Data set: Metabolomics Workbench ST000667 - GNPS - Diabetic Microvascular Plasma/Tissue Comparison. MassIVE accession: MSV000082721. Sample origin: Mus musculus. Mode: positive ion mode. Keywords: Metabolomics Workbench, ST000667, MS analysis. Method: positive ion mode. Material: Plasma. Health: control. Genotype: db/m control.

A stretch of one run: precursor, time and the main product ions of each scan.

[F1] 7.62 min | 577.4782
59.0651	636
191.1070	572
456.9626	2065
517.4606	6639
532.4541	1274
559.5474	1306
577.4709	9999

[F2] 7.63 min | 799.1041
184.0739	2690
217.0180	5229
393.0352	580
411.0468	9999
605.0715	3247
626.5823	630
750.5813	1659
751.5892	1026
787.6627	4926
788.6669	2407
799.0972	2019

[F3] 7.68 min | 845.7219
184.0729	1926
787.6660	9999
845.7184	1373

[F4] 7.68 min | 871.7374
184.0731	1745
813.6797	9999
871.7329	1312

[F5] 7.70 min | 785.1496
184.0725	891
643.5946	9999

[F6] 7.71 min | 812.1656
184.0731	5870
626.5758	3851
627.5923	1343
628.5882	2699
652.5974	1920
750.5735	4501
751.5762	1318
752.5802	4252
776.5934	1599
787.6670	8877
788.6723	4658
809.6555	9999
810.6468	6476
812.1678	2334

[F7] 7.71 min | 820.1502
184.0723	2426
547.4351	272
612.5802	345
612.6081	554
613.6111	230
636.6140	469
636.6472	234
640.6154	676
760.6168	1015
760.6474	480
790.6063	457
795.6618	393
813.6739	729
820.1526	9999

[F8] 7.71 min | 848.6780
184.0732	1590
790.6307	9999

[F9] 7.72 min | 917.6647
195.0370	431
253.0886	917
254.0947	400
652.6000	1120
722.5253	409
723.5138	2983
776.5889	2455
835.6656	8632
857.5109	427
914.7660	537
917.6677	9999

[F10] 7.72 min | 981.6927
184.0725	1376
787.6664	9999
981.6968	2108

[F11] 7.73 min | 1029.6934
776.5952	1166
835.6633	9999
1029.6882	1477

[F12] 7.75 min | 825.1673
184.0738	9999
653.6125	757
765.5535	610
765.5885	506
776.5948	1493
809.6396	726
810.6676	1077
813.6803	4288
814.6674	513
814.6907	1142
814.7167	944
819.6526	541
821.9731	452
825.1679	896

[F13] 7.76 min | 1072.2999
281.0514	355
295.1088	170
297.0826	148
341.0161	304
355.0698	1584
371.1013	1350
429.0852	1083
445.1192	1278
503.1115	521
519.1293	308
815.2233	164
1037.2705	1046
1037.3152	138
1072.3053	9999

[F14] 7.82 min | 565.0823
195.0361	2363
329.0061	1267
371.0548	9999
463.4147	511
519.4771	3320
529.4630	661
547.4695	1495
565.0869	790

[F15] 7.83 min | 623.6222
59.0633	1780
195.0338	438
329.0088	177
371.0535	2846
429.1071	471
565.0786	463
606.5486	720
621.5655	324
623.6207	9999

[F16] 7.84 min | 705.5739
59.0628	1025
195.0346	586
237.1068	388
429.3744	914
430.3863	261
445.3854	332
452.9799	335
517.4531	836
547.4479	1339
547.4794	369
629.0093	1080
645.4464	587
647.4088	321
705.5762	9999

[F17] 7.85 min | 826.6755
184.0738	9312
264.2642	795
616.6002	934
628.6027	1273
628.6185	613
632.5688	1135
632.6257	994
643.5792	716
646.6066	4495
767.5831	1875
783.5236	1631
808.6713	9999
815.6907	1612
817.6328	645

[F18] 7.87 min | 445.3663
59.0623	381
123.0765	732
139.0755	1556
165.0838	212
250.1781	1044
296.9990	853
322.9061	296
384.9505	1618
387.1051	649
445.3708	9999

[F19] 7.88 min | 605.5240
59.0627	1745
217.0173	8217
411.0472	7045
513.3939	429
541.4608	765
569.4545	2317
605.5224	9999

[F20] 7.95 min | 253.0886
59.0633	3989
116.9682	7289
134.9779	453
195.0367	9999
253.0915	1095

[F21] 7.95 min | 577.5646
59.0620	1393
139.0753	779
165.0895	586
195.0415	901
383.3379	819
429.3744	9999
430.3765	2539
445.3648	4248
487.4422	486
517.3322	401
577.5609	3486

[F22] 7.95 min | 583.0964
116.9670	662
195.0354	9999
329.0101	611
371.0522	7538
389.0609	3501
389.0867	828
565.0801	1749

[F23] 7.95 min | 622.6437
264.2668	2481
371.0584	574
540.4559	1039
569.6203	711
604.5952	6069
605.6187	9999
622.6404	1009

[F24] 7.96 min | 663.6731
59.0627	1942
339.2921	531
340.2903	1863
383.1443	3201
439.1954	806
439.2177	1915
495.2632	9338
551.3306	9999
607.3908	8548
628.5289	2411
646.5429	978
663.6754	2442

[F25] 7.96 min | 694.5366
579.5336	9999
617.9969	553
635.9929	449

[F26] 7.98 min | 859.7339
184.0729	2125
801.6827	9999
859.7295	2651

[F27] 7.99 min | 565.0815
195.0360	2563
268.9509	521
310.9965	489
329.0070	1731
371.0544	9999
547.4710	538
565.0818	643

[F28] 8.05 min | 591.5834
59.0625	9999
165.0921	1111
429.3572	2514
429.3765	5142
430.3699	607
445.3479	618
445.3701	3266
485.4035	860
488.4368	1726
533.3371	4523
533.3578	2303
573.5641	701
574.4118	702

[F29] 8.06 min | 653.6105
59.0633	9999
338.2765	496
355.3179	763
533.4640	1904
551.4638	633
596.4549	439
611.4763	444
618.5773	1118
635.6352	756
636.6053	794
636.6552	454

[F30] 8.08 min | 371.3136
59.0635	2263
116.9688	5545
118.9872	701
134.9783	533
161.0338	466
184.8554	936
195.0363	9999
268.9471	2108
288.9498	624
295.0081	473
310.9794	729
310.9953	1457
329.0069	2688
353.0436	2328

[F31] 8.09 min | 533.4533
57.0728	590
59.0642	144
137.0962	205
179.1055	1704
263.1603	1622
339.1708	92
390.9812	297
441.9978	158
449.3976	610
533.4565	9999

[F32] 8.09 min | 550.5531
123.0822	420
179.1072	873
239.2010	762
263.1642	1571
449.4166	602
515.5104	602
515.5365	516
533.4579	9159
533.5273	9999
550.5600	2697

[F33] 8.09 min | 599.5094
59.0627	891
69.0491	289
95.0853	113
217.0258	684
314.9996	618
539.4835	1886
599.5085	9999

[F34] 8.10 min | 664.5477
161.0956	3215
203.1064	3005
217.1579	909
259.1715	694
473.3976	4909
496.2646	729
529.4629	9999
545.4573	1815
552.3326	792
629.5504	710
646.6130	872
647.5489	1930
647.6356	657
664.5546	4145

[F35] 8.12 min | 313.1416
65.0402	401
91.0561	8393
121.0295	1095
149.0233	9999
205.0806	1374
205.0929	1069
220.2571	1108
226.9877	1499
296.2334	1284

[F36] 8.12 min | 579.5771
59.0617	9999
111.1165	1307
196.0511	868
337.2694	3414
385.2163	2433
385.2855	2433
549.2985	2906

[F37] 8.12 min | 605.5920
59.0638	2396
217.0177	6998
217.1101	2433
235.0233	440
411.0496	9999
429.3668	1190
445.3716	1817
605.5991	8634

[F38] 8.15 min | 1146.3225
281.0513	245
297.0868	158
341.0211	312
355.0688	1307
371.1024	1050
429.0911	1025
445.1220	1059
503.1065	424
519.1398	235
837.6782	178
1111.2582	343
1111.2869	301
1111.3104	238
1146.3245	9999

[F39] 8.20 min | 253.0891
59.0634	3640
116.9688	6489
134.9791	527
195.0373	9999
253.0905	1080

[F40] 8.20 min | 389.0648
116.9680	3208
134.9789	413
195.0360	9999
371.0551	1686
389.0648	655

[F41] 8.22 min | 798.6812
250.2517	450
264.2686	1642
411.0394	430
588.6074	445
600.6106	1297
618.6168	3737
636.6254	844
657.6034	893
780.6654	9999
798.6760	5698

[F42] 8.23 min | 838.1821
654.6147	6728
655.6153	505
778.6082	9999
779.6053	1135
838.1794	459

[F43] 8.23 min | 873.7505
184.0733	1583
815.6992	9999

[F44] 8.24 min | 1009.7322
184.0732	1146
815.6956	9999
1009.7177	2551

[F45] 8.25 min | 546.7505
161.0969	930
203.1064	745
219.0978	421
219.1707	421
220.1079	760
235.1710	921
261.1503	2096
276.1737	3096
419.3557	437
473.3980	480
487.4431	753
487.4550	597
529.4604	9999

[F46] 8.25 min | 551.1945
107.0497	2878
108.0534	1150
149.0600	3195
150.0631	2189
151.0650	777
163.1120	647
167.0713	1754
168.0744	1297
420.3560	4111
421.3612	7895
476.4197	2447
477.4214	9999
478.4234	1327
533.4856	1610

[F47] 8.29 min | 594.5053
161.0953	3589
203.1059	3044
217.1578	1104
276.1731	580
309.3279	701
310.3099	1518
311.3123	1492
327.3331	533
328.3398	605
473.3962	4392
529.4600	9999
545.4521	698
546.4588	537
594.5120	1078

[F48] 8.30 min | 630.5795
83.0884	189
100.1129	1587
318.1460	138
355.0722	78
613.4717	137
630.5810	9999

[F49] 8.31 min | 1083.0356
419.3516	2646
475.4122	5888
476.4174	721
477.4193	635
478.4224	640
531.4767	1140
535.5466	1821
548.5032	9999
549.5035	821
550.5094	1448
551.5112	1106
552.5708	2854
1083.0479	546

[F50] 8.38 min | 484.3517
69.0695	443
175.0119	1360
231.0778	5283
290.2638	681
355.2051	4306
411.2427	3340
411.2693	9999
411.2974	810
423.9207	823
467.3259	1152

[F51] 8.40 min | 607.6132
59.0619	2895
195.0400	453
217.0148	716
218.0278	179
253.0895	193
413.2597	673
431.3760	589
439.2025	170
495.2575	270
530.4533	497
547.4741	474
551.3325	1046
590.6165	492
607.6138	9999

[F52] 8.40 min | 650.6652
195.1410	1493
255.1580	1691
264.2705	3946
282.2837	973
339.2953	773
587.6045	1307
615.5276	595
615.6096	4757
631.5995	452
632.6335	9999
633.3085	603
633.6203	9928
633.6520	2765
650.6745	1554

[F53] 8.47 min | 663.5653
59.0626	1748
439.2106	469
489.3897	297
495.2617	2881
517.4624	489
547.4263	377
547.4441	1319
547.4669	209
551.3262	3249
581.5328	518
603.2341	198
607.3887	2978
663.5592	9999

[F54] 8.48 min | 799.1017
217.0178	5454
411.0459	9999
587.0642	426
605.0770	2790
799.0992	1706

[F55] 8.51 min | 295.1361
116.9684	4758
134.9786	875
195.0363	8193
237.0846	9999

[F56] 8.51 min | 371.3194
59.0627	2614
116.9664	5570
129.0540	642
134.9822	615
152.9906	699
195.0361	9999
268.9466	1680
293.0016	725
310.9751	747
310.9947	1166
311.0136	560
329.0050	2608
353.0407	1043
371.3212	2177

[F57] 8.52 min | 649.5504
252.2679	511
264.2679	3332
265.2712	2230
282.2784	534
613.6115	1304
630.6213	842
631.6183	9999

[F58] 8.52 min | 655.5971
59.0628	940
183.1146	497
237.0806	1413
252.2804	777
264.2748	1194
300.2961	636
318.2990	655
355.3513	923
550.4912	861
573.5036	586
595.5388	896
619.6398	913
636.6298	617
637.6293	9999

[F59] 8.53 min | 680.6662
59.0629	1344
264.2664	137
495.2626	406
551.3271	500
604.5980	477
607.3907	715
662.6319	112
663.4524	2254
680.6663	9999

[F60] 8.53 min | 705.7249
59.0630	9999
369.3489	2125
429.3599	1374
495.2708	2460
645.2908	1123
645.4916	1123
645.5024	2809
645.5848	4213
645.6013	1123
645.6207	562
663.4626	570
687.8348	580
688.6604	3867

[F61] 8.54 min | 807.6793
59.0631	493
184.0734	698
645.5305	271
645.6404	153
666.6118	155
701.5215	212
725.5520	162
745.5317	164
747.5533	164
747.5944	1205
772.5678	111
789.5714	113
790.7598	282
807.6809	9999

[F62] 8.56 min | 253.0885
59.0630	4455
116.9687	7885
134.9779	661
195.0363	9999
253.0905	1302

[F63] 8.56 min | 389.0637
116.9678	3095
134.9781	554
195.0360	9999
371.0550	2008
389.0632	917

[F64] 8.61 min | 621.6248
59.0634	2593
195.0378	435
430.3746	1481
526.2067	2412
538.2609	482
561.1886	492
561.2161	369
561.4919	615
561.5187	615
603.6016	1402
604.4977	383
604.5973	606
604.6210	511
621.6223	9999

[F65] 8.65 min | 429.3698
116.9686	521
149.0987	401
163.1139	665
165.0903	2270
177.0943	347
195.0352	2428
235.0669	886
309.0524	359
310.9889	359
329.0057	503
342.9636	661
371.0575	4255
383.3401	455
429.3702	9999

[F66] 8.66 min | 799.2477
59.0625	937
217.0176	3662
411.0467	6752
605.0731	2302
799.2462	9999

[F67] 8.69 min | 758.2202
147.0652	122
149.0452	92
207.0313	85
221.0838	318
281.0505	1245
299.0611	263
326.9650	116
341.0177	686
355.0700	517
359.0281	111
415.0344	498
429.0872	812
503.1063	1149
758.2206	9999

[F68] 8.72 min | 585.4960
59.0617	2102
59.0698	751
195.0387	9999

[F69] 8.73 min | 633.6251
59.0627	1725
165.0909	386
429.3734	6855
430.3819	1816
445.3660	3942
598.5767	349
633.6195	9999

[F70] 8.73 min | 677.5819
59.0633	2561
210.9016	157
309.2074	190
547.4276	280
547.4442	617
579.5367	952
617.1779	3156
675.3812	280
677.5813	9999

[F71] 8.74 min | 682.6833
59.0611	1103
496.2597	895
496.3000	512
497.2751	1302
553.3441	945
562.5118	953
608.3896	708
609.3900	1606
624.3879	1722
647.6075	731
665.4613	9999
665.5911	445
665.6021	741
665.6559	593

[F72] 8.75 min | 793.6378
59.0635	792
195.0375	431
217.0205	727
494.3557	329
599.5850	181
604.5447	273
693.7143	293
734.5994	201
735.5828	904
758.7711	408
762.4025	205
793.6442	9999

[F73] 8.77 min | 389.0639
116.9681	3391
134.9782	410
195.0354	9999
371.0549	2127
389.0625	717

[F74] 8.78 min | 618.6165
59.0629	1173
59.0699	174
250.2491	608
250.2609	214
252.2653	584
264.2693	2593
268.2629	139
282.2759	358
583.5447	206
600.6040	887
601.5858	157
618.6098	9999

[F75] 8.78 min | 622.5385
161.0946	4502
203.1085	6127
219.1012	1460
369.3557	1265
473.3945	7055
473.4161	2147
529.4545	9999
529.4763	6161
545.4556	3071
546.4560	1483
557.4920	1553
605.5448	1821
605.6235	1618
622.5362	1847

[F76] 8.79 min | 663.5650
59.0631	2108
369.3435	779
439.2000	1983
495.2675	4813
551.3244	5191
551.3592	317
581.4738	652
605.4169	333
607.3923	3832
645.6244	343
645.6548	1030
646.6567	663
663.5613	9999

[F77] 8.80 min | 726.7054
59.0623	737
97.0673	68
99.0462	69
611.5353	342
650.5214	353
666.5519	804
685.4460	544
691.6879	729
726.7010	9999

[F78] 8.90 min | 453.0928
217.0166	2571
239.1451	509
259.0659	9999
348.9843	492
453.0924	1262

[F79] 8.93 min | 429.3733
59.0626	396
149.0962	424
163.1126	389
165.0907	3147
177.0920	364
193.0572	467
195.0382	1615
205.1237	663
235.0666	572
268.2653	413
268.9453	345
329.0135	324
371.0542	3139
429.3713	9999

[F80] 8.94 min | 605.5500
217.0165	4401
217.1041	316
411.0447	2932
503.4585	446
531.5075	183
563.4583	471
563.4901	189
605.5516	9999

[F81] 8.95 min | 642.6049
341.3022	2196
607.5621	9999
642.6005	1252

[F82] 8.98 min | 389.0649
116.9679	3022
134.9783	495
195.0356	9999
371.0545	1913
389.0646	724

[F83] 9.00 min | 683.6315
59.0618	487
264.2732	821
386.3483	404
445.3579	271
545.2635	300
545.4069	780
578.5236	453
610.3944	317
623.3039	321
623.5687	1411
665.6595	464
666.4631	398
666.5961	398
683.6370	9999

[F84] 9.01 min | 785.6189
59.0626	270
157.0821	117
184.0736	464
195.0337	778
237.0823	115
310.3056	175
361.2660	319
429.3719	193
430.3665	116
580.5516	225
681.5954	195
725.5766	453
768.5500	155
785.6171	9999

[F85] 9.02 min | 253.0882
59.0630	3969
114.9519	412
116.9683	7792
134.9788	692
195.0370	9999
253.0909	1181

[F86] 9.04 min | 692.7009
59.0647	1087
255.1636	567
342.9631	634
393.3453	654
411.0516	617
577.5145	610
657.6625	3496
657.6850	651
675.5804	495
675.6233	1335
675.6799	9003
675.7162	561
675.7274	660
692.7014	9999

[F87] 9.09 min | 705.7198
59.0629	4334
237.1161	1356
367.3347	1819
369.3529	4547
370.3535	5452
547.4415	3220
547.4633	1223
623.5730	9999
647.5624	560
670.5588	1675
670.5905	606
687.6586	577
687.6880	1082
688.6998	2890

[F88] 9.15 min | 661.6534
346.3366	765
360.3528	879
626.6113	9999
661.6508	5170

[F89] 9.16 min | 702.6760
59.0635	1133
333.2021	251
365.3612	428
369.3501	2445
507.4190	260
508.3096	261
557.5217	273
612.6245	644
642.3495	897
684.5887	227
685.5206	227
685.5493	984
685.6238	624
702.6735	9999

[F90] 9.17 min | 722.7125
59.0628	1256
369.3509	531
423.3467	185
528.5546	207
603.5274	188
607.5676	254
646.6368	339
687.6961	210
704.6866	389
705.5093	259
705.5860	424
705.6776	230
705.7429	330
722.7119	9999

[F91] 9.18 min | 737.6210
59.0626	3242
179.0000	1239
431.2845	1710
432.2830	3030
450.2913	3492
579.5309	1445
617.5562	8309
661.5408	1411
677.2031	1874
677.5784	4062
684.5712	1525
702.5773	9999
702.6426	1500
720.5866	9159
